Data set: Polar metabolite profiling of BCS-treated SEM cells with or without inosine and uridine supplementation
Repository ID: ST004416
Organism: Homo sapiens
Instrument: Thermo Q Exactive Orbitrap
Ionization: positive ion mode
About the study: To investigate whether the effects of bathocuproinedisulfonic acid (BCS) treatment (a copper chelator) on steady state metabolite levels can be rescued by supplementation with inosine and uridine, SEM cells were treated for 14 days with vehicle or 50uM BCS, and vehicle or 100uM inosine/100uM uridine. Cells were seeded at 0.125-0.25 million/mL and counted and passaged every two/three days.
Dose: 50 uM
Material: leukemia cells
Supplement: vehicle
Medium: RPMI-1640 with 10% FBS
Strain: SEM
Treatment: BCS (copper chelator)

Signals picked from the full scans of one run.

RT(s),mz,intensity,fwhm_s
70,254.121,6.2e4,46
70,240.142,5.8e4,22
70,225.148,5.6e4,23
70,194.154,5.2e4,11
70,298.127,5.1e4,14
70,564.359,4.8e4,20
70,299.161,4.6e4,13
70,477.368,4.3e4,7
72,152.034,7.4e4,88
72,440.943,6.2e4,54
72,366.320,5.3e4,16
72,579.534,5.1e4,31
72,227.200,4.4e4,13
72,415.211,4.3e4,8
72,328.175,4.2e4,18
73,445.335,5.9e4,30
74,85.076,7.1e5,7
74,445.177,8.5e4,73
74,269.211,8.4e4,88
74,483.408,5.0e4,24
74,114.055,4.5e4,24
75,343.295,7.9e4,85
75,241.154,7.7e4,92
75,152.071,6.4e4,88
75,354.248,6.3e4,37
75,139.075,5.8e4,75
75,367.268,5.2e4,19
75,535.176,5.2e4,7
75,147.117,5.1e4,20
75,438.220,4.3e4,17
76,278.247,2.6e5,52
76,476.306,1.4e5,31
76,169.086,8.2e4,90
76,123.040,6.9e4,89
76,101.060,6.5e4,81
76,215.183,6.2e4,28
76,243.206,5.5e4,12
76,100.076,5.5e4,35
76,313.284,5.0e4,23
76,252.158,5.0e4,13
76,224.164,4.8e4,7
76,551.171,4.4e4,7
76,221.017,4.4e4,7
78,647.401,9.5e4,34
78,253.216,6.7e4,84
78,260.185,6.6e4,75
78,223.096,6.0e4,42
78,439.381,5.7e4,38
78,165.127,5.6e4,26
78,355.224,4.9e4,30
79,432.280,1.9e5,30
79,344.227,1.7e5,32
79,193.144,7.5e4,85
79,184.133,6.2e4,85
79,154.050,6.1e4,25
79,647.413,5.7e4,19
79,245.138,5.5e4,34
79,156.077,4.3e4,14
80,420.320,1.8e5,6
80,368.263,9.2e4,78
80,138.055,6.9e4,85
80,285.205,6.2e4,64
80,212.172,6.2e4,14
80,71.085,5.3e4,16
80,158.081,5.2e4,26
81,312.126,8.8e4,90
81,290.240,7.6e4,88
81,326.253,6.9e4,58
81,150.112,6.3e4,73
81,437.373,5.1e4,37
81,281.195,4.7e4,20
82,300.201,1.7e5,69
82,403.232,6.2e4,81
82,327.201,4.8e4,16
84,388.253,1.9e5,36
84,520.333,8.2e4,38
84,216.159,7.0e4,90
84,312.253,5.4e4,11
85,162.091,4.9e4,10
85,253.179,4.8e4,13
85,274.164,4.6e4,8
86,85.076,7.7e5,7
86,81.045,8.9e4,90
86,135.101,8.8e4,94
86,283.190,6.4e4,40
86,354.227,5.8e4,17
86,813.618,5.0e4,11
86,386.326,4.3e4,10
87,256.175,1.2e5,82
88,658.508,7.5e4,66
88,133.079,5.7e4,18
88,318.190,4.4e4,5
90,237.169,7.9e4,87
90,172.097,6.6e4,58
90,439.381,5.6e4,18
90,224.164,4.8e4,11
90,188.092,4.8e4,24
91,280.100,1.1e5,98
91,326.305,5.9e4,44
91,198.112,5.8e4,22
91,161.132,5.6e4,24
91,211.096,5.5e4,30
91,172.116,5.5e4,18
91,398.178,5.4e4,43
91,200.201,5.0e4,11
92,71.939,7.9e5,19
92,384.310,6.7e4,77
92,194.154,6.1e4,12
92,214.144,6.0e4,35
92,89.060,5.6e4,61
92,579.534,4.9e4,16
92,228.123,4.9e4,13
92,182.118,4.7e4,23
92,71.085,4.4e4,10
92,281.247,4.2e4,14
93,420.320,2.1e5,18
93,440.943,6.5e4,8
93,240.152,6.4e4,58
93,179.143,5.7e4,28
94,125.082,6.2e4,13
94,415.211,4.5e4,14
96,85.076,8.4e5,10
96,103.087,2.9e5,10
96,119.082,1.1e5,20
96,283.175,1.1e5,37
96,122.071,1.1e5,29
96,537.167,4.9e4,7
96,651.471,4.7e4,8
96,185.027,4.7e4,11
97,101.071,1.5e5,32
97,110.071,6.1e4,18
97,171.102,5.2e4,17
97,113.071,4.8e4,17
97,419.237,4.2e4,13
98,621.439,9.3e4,85
98,565.566,7.9e4,90
98,130.086,6.8e4,69
98,197.117,5.6e4,5
99,131.162,1.4e5,70
99,434.311,6.6e4,10
99,215.183,6.4e4,13
99,814.686,6.1e4,19
99,370.279,4.7e4,5
100,267.195,8.0e4,92
100,138.066,6.4e4,12
100,99.055,6.0e4,83
100,179.107,5.5e4,28
100,299.161,5.3e4,7
100,212.201,5.0e4,20
102,115.075,6.0e4,87
103,328.295,1.1e5,41
103,619.441,9.7e4,89
104,219.057,1.2e5,72
106,385.273,3.5e5,8
109,868.589,8.3e5,17
109,890.605,5.6e5,8
109,625.518,5.6e5,17
109,553.702,4.9e5,7
109,568.710,4.4e5,5
109,758.527,4.2e5,8
109,658.783,4.0e5,6
109,941.147,3.9e5,3
110,833.064,8.4e5,17
110,802.550,8.0e5,18
110,902.571,7.8e5,17
110,865.556,7.5e5,23
110,767.023,6.9e5,9
110,789.036,6.8e5,10
110,883.106,6.4e5,7
110,548.347,6.2e5,24
110,905.121,5.9e5,8
110,597.727,5.7e5,11
110,634.764,5.5e5,7
110,620.088,5.3e5,6
110,691.312,5.3e5,14
110,860.592,5.1e5,8
110,736.511,5.1e5,7
110,902.392,3.9e5,6
111,898.601,7.7e5,11
111,761.514,7.7e5,14
111,846.576,7.5e5,13
111,676.301,7.3e5,13
111,816.565,7.2e5,17
111,921.116,6.3e5,9
111,810.550,6.3e5,9
111,592.372,6.1e5,9
111,896.620,6.1e5,10
111,515.006,5.9e5,13
111,827.549,5.4e5,9
111,725.483,5.2e5,10
111,636.397,5.1e5,12
111,600.395,4.7e5,6
111,853.095,4.4e5,7
111,649.104,4.1e5,8
111,728.516,3.6e5,6
112,801.497,7.9e5,19
112,554.034,7.1e5,7
112,578.382,7.0e5,22
112,647.083,6.8e5,17
112,658.291,6.7e5,10
